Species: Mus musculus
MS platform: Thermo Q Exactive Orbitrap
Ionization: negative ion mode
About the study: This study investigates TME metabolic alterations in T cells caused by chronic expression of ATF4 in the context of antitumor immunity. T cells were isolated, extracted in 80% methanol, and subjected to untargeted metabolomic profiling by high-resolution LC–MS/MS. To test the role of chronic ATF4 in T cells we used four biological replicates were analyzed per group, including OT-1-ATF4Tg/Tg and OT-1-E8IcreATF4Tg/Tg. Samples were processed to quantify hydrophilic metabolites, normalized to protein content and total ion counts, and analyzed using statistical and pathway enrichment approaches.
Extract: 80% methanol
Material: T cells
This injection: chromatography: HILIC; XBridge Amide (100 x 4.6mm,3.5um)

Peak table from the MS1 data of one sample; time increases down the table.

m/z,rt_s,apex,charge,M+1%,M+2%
237.1498,187,9.3e4,-,-,-
130.0696,187,8.5e4,-,-,-
260.1121,187,8.4e4,-,-,-
775.5531,187,8.1e4,-,-,-
220.0826,187,8.1e4,-,-,-
89.9960,187,6.3e4,-,-,-
223.0285,187,5.0e4,-,-,-
163.0765,189,4.4e5,-,-,-
134.8947,189,4.2e5,-,-,-
669.4388,189,3.7e5,-,-,-
337.2361,189,3.0e5,-,-,-
177.0922,189,2.7e5,-,-,-
151.0877,189,2.7e5,-,-,-
269.1311,189,2.6e5,-,-,-
313.2386,189,2.4e5,-,-,-
191.1077,189,2.4e5,-,-,-
327.2544,189,2.3e5,-,-,-
199.1340,189,2.2e5,-,-,-
251.1291,189,2.2e5,-,-,-
351.2208,189,1.8e5,-,-,-
255.6612,189,1.8e5,-,-,-
267.1239,189,1.4e5,-,-,-
301.2174,189,1.3e5,-,-,-
325.2751,189,1.3e5,-,-,-
355.3221,189,1.1e5,-,-,-
89.0023,189,9.7e4,-,-,-
195.8109,189,9.4e4,-,-,-
187.0724,189,9.4e4,-,-,-
145.0700,189,7.2e4,-,-,-
199.8049,189,7.0e4,-,-,-
119.0170,189,6.0e4,-,-,-
299.2018,190,4.4e5,-,-,-
301.2385,190,3.5e5,-,-,-
271.2279,190,3.3e5,-,-,-
370.2790,190,2.2e5,-,-,-
616.4719,190,2.0e5,-,-,-
194.9887,190,1.7e5,-,-,-
166.0509,190,1.7e5,-,-,-
358.2240,190,1.5e5,-,-,-
207.1390,190,1.2e5,-,-,-
209.1548,190,1.1e5,-,-,-
311.2593,190,1.1e5,-,-,-
136.8917,190,1.0e5,-,-,-
224.1040,190,9.1e4,-,-,-
223.1704,190,7.8e4,-,-,-
423.1395,192,4.1e5,-,-,-
255.1239,192,4.0e5,-,-,-
513.0909,192,3.5e5,-,-,-
431.1715,192,2.9e5,-,-,-
264.9343,192,2.6e5,-,-,-
423.1527,192,2.2e5,-,-,-
120.9012,192,2.2e5,-,-,-
223.1339,192,2.1e5,-,-,-
299.2227,192,2.1e5,-,-,-
538.1453,192,2.0e5,-,-,-
536.1485,192,1.9e5,-,-,-
164.8909,192,1.8e5,-,-,-
199.0167,192,1.7e5,-,-,-
143.0503,192,1.5e5,-,-,-
475.1968,192,1.4e5,-,-,-
210.9627,192,1.4e5,-,-,-
251.2016,192,1.3e5,-,-,-
129.9330,192,1.2e5,-,-,-
820.4426,192,1.1e5,-,-,-
313.1196,192,1.1e5,-,-,-
335.2229,192,1.0e5,-,-,-
116.0675,192,1.0e5,-,-,-
228.1243,192,9.5e4,-,-,-
92.9280,192,6.2e4,-,-,-
233.1043,194,3.7e5,-,-,-
152.0353,194,3.3e5,-,-,-
73.0296,194,2.5e5,-,-,-
129.9310,194,2.1e5,-,-,-
88.9370,194,1.7e5,-,-,-
108.9019,194,1.7e5,-,-,-
157.0618,194,1.4e5,-,-,-
110.8990,194,1.1e5,-,-,-
222.0982,194,1.1e5,-,-,-
207.0887,194,7.0e4,-,-,-
89.0153,194,5.9e4,-,-,-
243.0808,194,5.5e4,-,-,-
190.0721,194,4.4e4,-,-,-
283.2279,195,3.6e5,-,-,-
235.1704,195,2.6e5,-,-,-
319.2281,195,2.1e5,-,-,-
277.1448,195,2.0e5,-,-,-
217.1193,195,1.3e5,-,-,-
360.2393,195,1.2e5,-,-,-
273.2074,195,1.1e5,-,-,-
173.1013,195,6.4e4,-,-,-
315.1452,195,6.2e4,-,-,-
295.2279,195,5.8e4,-,-,-
459.1661,197,3.6e5,-,-,-
305.1759,197,3.5e5,-,-,-
155.0714,197,3.3e5,-,-,-
277.1809,197,2.2e5,-,-,-
192.0667,197,1.7e5,-,-,-
259.1912,197,1.3e5,-,-,-
211.1704,197,1.2e5,-,-,-
239.0923,197,8.6e4,-,-,-
287.1500,197,7.3e4,-,-,-
301.1293,197,6.2e4,-,-,-
166.0146,197,5.8e4,-,-,-
177.0558,197,4.8e4,-,-,-
169.0871,199,3.6e5,-,-,-
233.1546,199,2.6e5,-,-,-
273.1342,199,2.0e5,-,-,-
226.1197,199,1.0e5,-,-,-
335.2359,199,8.3e4,-,-,-
168.0304,199,6.6e4,-,-,-
301.1657,199,4.6e4,-,-,-
125.0244,199,3.6e4,-,-,-
311.0919,200,4.0e5,-,-,-
255.1966,200,3.3e5,1,20,-
437.1377,200,3.3e5,-,-,-
257.1395,200,2.8e5,-,-,-
362.1724,200,2.3e5,-,-,-
444.1665,200,1.6e5,-,-,-
229.1808,200,1.5e5,-,-,-
305.1887,200,1.5e5,-,-,-
163.0402,200,1.0e5,-,-,-
401.1612,200,8.7e4,-,-,-
332.2077,200,6.8e4,-,-,-
271.1913,200,5.4e4,-,-,-
285.1708,200,4.7e4,-,-,-
182.0572,200,4.0e4,-,-,-
355.2858,200,4.0e4,-,-,-
150.0019,202,3.2e5,-,-,-
122.0328,202,2.9e5,-,-,-
285.2435,202,2.8e5,-,-,-
378.1672,202,1.8e5,-,-,-
197.8079,202,1.3e5,-,-,-
169.1234,202,9.2e4,-,-,-
563.2506,202,9.1e4,-,-,-
405.2497,202,8.8e4,-,-,-
271.1550,202,8.8e4,-,-,-
211.0977,202,4.3e4,-,-,-
120.0383,204,3.0e5,-,-,-
113.0608,204,1.1e5,-,-,-
347.2081,204,8.9e4,-,-,-
289.1655,204,8.8e4,-,-,-
241.1081,204,8.4e4,-,-,-
329.2335,204,7.9e4,-,-,-
99.0450,204,7.7e4,-,-,-
124.0016,204,4.7e4,-,-,-
413.2183,206,3.1e5,-,-,-
195.1389,206,3.0e5,-,-,-
257.1758,206,2.2e5,-,-,-
475.1609,206,1.7e5,-,-,-
305.1606,206,1.5e5,-,-,-
383.1326,206,1.4e5,-,-,-
115.0037,206,1.2e5,-,-,-
353.1971,206,1.1e5,-,-,-
363.2028,206,1.0e5,-,-,-
303.1449,206,9.4e4,-,-,-
421.2443,206,8.8e4,-,-,-
116.0758,206,8.7e4,-,-,-
460.1614,206,6.3e4,-,-,-
653.5379,206,5.9e4,-,-,-
463.1622,206,5.1e4,-,-,-
127.0765,206,4.9e4,-,-,-
363.2390,206,4.4e4,-,-,-
241.1809,207,3.6e5,-,-,-
334.1408,207,3.3e5,-,-,-
267.1116,207,3.2e5,-,-,-
185.0819,207,2.4e5,-,-,-
183.1391,207,1.4e5,-,-,-
317.1608,207,9.3e4,-,-,-
259.1181,207,8.3e4,-,-,-
248.9732,207,7.2e4,-,-,-
211.1088,207,5.8e4,-,-,-
146.1017,207,4.4e4,-,-,-
311.2228,209,2.3e5,-,-,-
243.1601,209,2.1e5,-,-,-
309.1708,209,1.0e5,-,-,-
479.1823,209,6.6e4,-,-,-
375.2029,209,5.4e4,-,-,-
280.1177,209,4.6e4,-,-,-
307.2047,209,4.3e4,-,-,-
159.0663,211,3.6e5,-,-,-
171.0123,211,3.3e5,-,-,-
277.1447,211,2.7e5,-,-,-
286.1294,211,1.2e5,-,-,-
269.1757,211,6.8e4,-,-,-
201.0768,211,6.7e4,-,-,-
255.0877,211,6.4e4,-,-,-
118.0411,211,6.3e4,-,-,-
126.0197,211,5.6e4,-,-,-
152.0023,211,4.7e4,-,-,-
195.1139,211,4.2e4,-,-,-
116.1055,211,3.7e4,-,-,-
181.0983,211,3.2e4,-,-,-
734.5374,212,2.0e5,1,40,35
257.2120,212,1.3e5,-,-,-
255.1010,212,5.2e4,-,-,-
183.0663,212,5.1e4,-,-,-
123.0200,212,4.0e4,-,-,-
123.0088,212,3.7e4,-,-,-
453.1322,214,3.9e5,1,25,32
497.1672,214,2.1e5,1,27,-
201.1497,214,1.5e5,-,-,-
263.0922,214,1.1e5,-,-,-
199.0612,214,1.0e5,-,-,-
179.0714,214,1.0e5,-,-,-
181.1234,214,9.8e4,-,-,-
217.1444,214,9.6e4,-,-,-
195.0663,214,5.3e4,-,-,-
245.1030,214,4.2e4,-,-,-
251.1652,214,4.1e4,-,-,-
449.1504,216,4.2e5,1,17,-
227.1652,216,3.3e5,1,13,-
229.1444,216,2.7e5,-,-,-
130.0937,216,2.4e5,-,-,-
283.1915,216,1.7e5,-,-,-
261.1342,216,1.1e5,-,-,-
219.0873,216,9.9e4,-,-,-
191.1077,216,8.7e4,-,-,-
673.4856,216,7.3e4,-,-,-
181.0871,216,5.3e4,-,-,-
259.1550,216,4.8e4,-,-,-
301.2019,216,4.7e4,-,-,-
275.1497,216,4.3e4,-,-,-
179.0826,216,4.0e4,-,-,-
135.0122,216,3.9e4,-,-,-
243.1964,217,2.2e5,-,-,-
197.0931,217,1.5e5,-,-,-
209.0972,217,1.1e5,-,-,-
237.1496,217,9.3e4,-,-,-
167.0715,217,5.0e4,-,-,-
223.0199,217,4.9e4,-,-,-
254.9676,217,4.3e4,-,-,-
267.1600,219,1.6e5,-,-,-
255.1602,219,9.9e4,-,-,-
96.9697,219,8.5e4,-,-,-
190.1086,219,3.0e4,-,-,-
193.0506,221,4.3e5,-,-,-
177.0921,221,4.2e5,-,-,-
840.5833,221,3.3e5,-,-,-
130.0511,221,3.3e5,-,-,-
239.0325,221,3.2e5,-,-,-
868.6130,221,2.7e5,1,47,-
866.5979,221,2.6e5,1,44,-
171.0664,221,2.6e5,-,-,-
299.1056,221,2.4e5,-,-,-
239.1651,221,9.5e4,-,-,-
301.1029,221,7.6e4,-,-,-
314.2420,221,5.1e4,-,-,-
299.1866,221,4.5e4,-,-,-
92.0116,221,3.7e4,-,-,-
143.0714,222,4.3e5,-,-,-
842.5981,222,2.2e5,1,59,-
221.0818,222,8.2e4,-,-,-
802.6031,222,6.0e4,-,-,-
61.9880,224,3.9e5,-,-,-
746.5160,224,3.1e5,1,52,-
748.5335,224,3.1e5,1,46,-
257.1394,224,1.7e5,-,-,-
229.1808,224,1.3e5,-,-,-
830.6316,224,6.8e4,-,-,-
130.0980,224,5.6e4,-,-,-
127.0148,224,5.5e4,-,-,-
193.0717,224,4.4e4,-,-,-
804.6171,226,3.8e5,1,56,-
750.5486,226,3.7e5,1,55,-
110.9757,226,2.9e5,-,-,-
776.5880,226,1.6e5,-,-,-
804.5808,226,1.6e5,1,53,-
801.5819,226,1.4e5,-,-,-
774.5495,226,1.3e5,1,45,-
414.2135,226,1.2e5,-,-,-
130.1040,226,7.9e4,-,-,-
830.5952,226,7.7e4,-,-,-
872.6441,226,4.3e4,-,-,-
149.0649,226,4.0e4,-,-,-
158.0459,226,3.4e4,-,-,-
316.1403,227,4.3e5,-,-,-
199.1340,227,3.9e5,-,-,-
738.5114,227,2.4e5,-,-,-
762.5362,227,2.3e5,-,-,-
401.0880,227,1.2e5,-,-,-
418.0418,227,9.8e4,-,-,-
110.0359,227,3.9e4,-,-,-
700.5327,229,4.5e5,1,51,-
716.5270,229,4.3e5,1,51,-
285.0899,229,4.2e5,-,-,-
219.1026,229,3.6e5,-,-,-
742.5423,229,3.6e5,1,39,-
309.1344,229,3.3e5,-,-,-
499.2334,229,3.2e5,-,-,-
312.1090,229,2.9e5,-,-,-
215.1652,229,2.4e5,-,-,-
437.2408,229,2.1e5,-,-,-
347.0906,229,2.0e5,-,-,-
744.5568,229,1.8e5,-,-,-
149.0244,229,1.4e5,-,-,-
287.0869,229,1.3e5,-,-,-
728.5628,229,1.2e5,-,-,-
141.0921,229,1.1e5,-,-,-
331.1165,229,9.1e4,-,-,-
265.0747,229,9.1e4,-,-,-
339.1453,229,8.8e4,-,-,-
336.1280,229,7.9e4,-,-,-
205.0727,229,4.9e4,-,-,-
179.0562,229,4.2e4,-,-,-
861.5566,231,4.6e5,1,57,26
305.1717,231,4.0e5,-,-,-
885.5556,231,4.0e5,1,43,-
235.0975,231,3.3e5,-,-,-
241.1445,231,3.0e5,-,-,-
835.5374,231,2.2e5,1,64,-
287.2227,231,2.0e5,-,-,-
760.5195,231,2.0e5,-,-,-
197.1183,231,1.9e5,-,-,-
883.5397,231,1.9e5,1,48,-
834.5315,231,1.6e5,-,-,-
172.0616,231,1.5e5,-,-,-
857.5246,231,1.5e5,-,-,-
786.5332,231,1.4e5,-,-,-
810.5333,231,1.3e5,-,-,-
415.1401,231,1.2e5,-,-,-
189.1132,231,9.7e4,-,-,-
279.1237,231,9.1e4,-,-,-
270.2075,231,8.6e4,-,-,-
213.0769,231,6.5e4,-,-,-
112.0040,231,5.9e4,-,-,-
146.0822,231,5.7e4,-,-,-
240.1351,231,5.0e4,-,-,-
333.1112,232,4.4e5,-,-,-
554.3475,232,4.3e5,-,-,-
115.0764,232,3.7e5,-,-,-
130.0824,232,3.6e5,-,-,-
528.2728,232,3.6e5,-,-,-
285.2071,232,3.2e5,-,-,-
274.0482,232,3.0e5,-,-,-
227.1289,232,3.0e5,-,-,-
788.5507,232,2.8e5,1,54,-
183.1026,232,2.5e5,-,-,-
228.1604,232,2.4e5,-,-,-
500.2778,232,2.4e5,-,-,-
506.2885,232,2.0e5,-,-,-
431.1352,232,2.0e5,-,-,-
549.1032,232,1.8e5,-,-,-
582.3786,232,1.6e5,-,-,-
183.0663,232,1.5e5,-,-,-
221.1393,232,1.4e5,-,-,-
197.0819,232,1.3e5,-,-,-
217.1445,232,1.3e5,-,-,-
213.1132,232,1.2e5,-,-,-
130.1280,232,1.1e5,-,-,-
215.0925,232,1.0e5,-,-,-
211.0975,232,1.0e5,-,-,-
243.1237,232,9.4e4,-,-,-
343.2127,232,9.3e4,-,-,-
127.0764,232,9.3e4,-,-,-
245.1392,232,9.1e4,-,-,-
225.1133,232,8.1e4,-,-,-
129.0507,232,8.0e4,-,-,-
209.0817,232,7.5e4,-,-,-
181.0871,232,7.4e4,-,-,-
203.1288,232,7.2e4,-,-,-
217.1082,232,7.2e4,-,-,-
556.3059,232,7.1e4,-,-,-
229.1081,232,6.8e4,-,-,-
153.0922,232,4.9e4,-,-,-
234.1076,232,4.8e4,-,-,-
295.1399,232,4.6e4,-,-,-
162.0772,234,3.3e5,-,-,-
217.0029,234,2.6e5,-,-,-
597.3055,234,2.3e5,-,-,-
89.0218,234,2.0e5,-,-,-
129.0607,234,7.5e4,-,-,-
167.0350,234,6.7e4,-,-,-
154.0874,234,6.1e4,-,-,-
160.8969,234,5.7e4,-,-,-
201.0254,236,2.6e5,-,-,-
130.0704,236,8.7e4,-,-,-
371.1501,237,8.0e4,-,-,-
271.1915,237,7.8e4,-,-,-
135.0505,237,6.8e4,-,-,-
68.9957,237,5.6e4,-,-,-
141.0557,237,4.9e4,-,-,-
121.0210,239,1.5e5,-,-,-
419.1713,239,7.2e4,-,-,-
122.0374,239,6.3e4,-,-,-
156.9976,239,5.7e4,-,-,-
242.2204,239,5.6e4,-,-,-
175.0611,239,4.6e4,-,-,-
181.0718,239,4.5e4,-,-,-
199.0723,239,3.3e4,-,-,-
175.0976,239,3.3e4,-,-,-
130.0510,241,3.2e5,-,-,-
121.0232,241,3.2e5,-,-,-
121.0393,241,1.4e5,-,-,-
239.2015,241,3.9e4,-,-,-
156.0012,241,3.6e4,-,-,-
121.0202,242,2.0e5,-,-,-
121.0434,242,1.9e5,-,-,-
121.0121,242,1.5e5,-,-,-
98.9667,242,5.4e4,-,-,-
121.0064,242,5.0e4,-,-,-
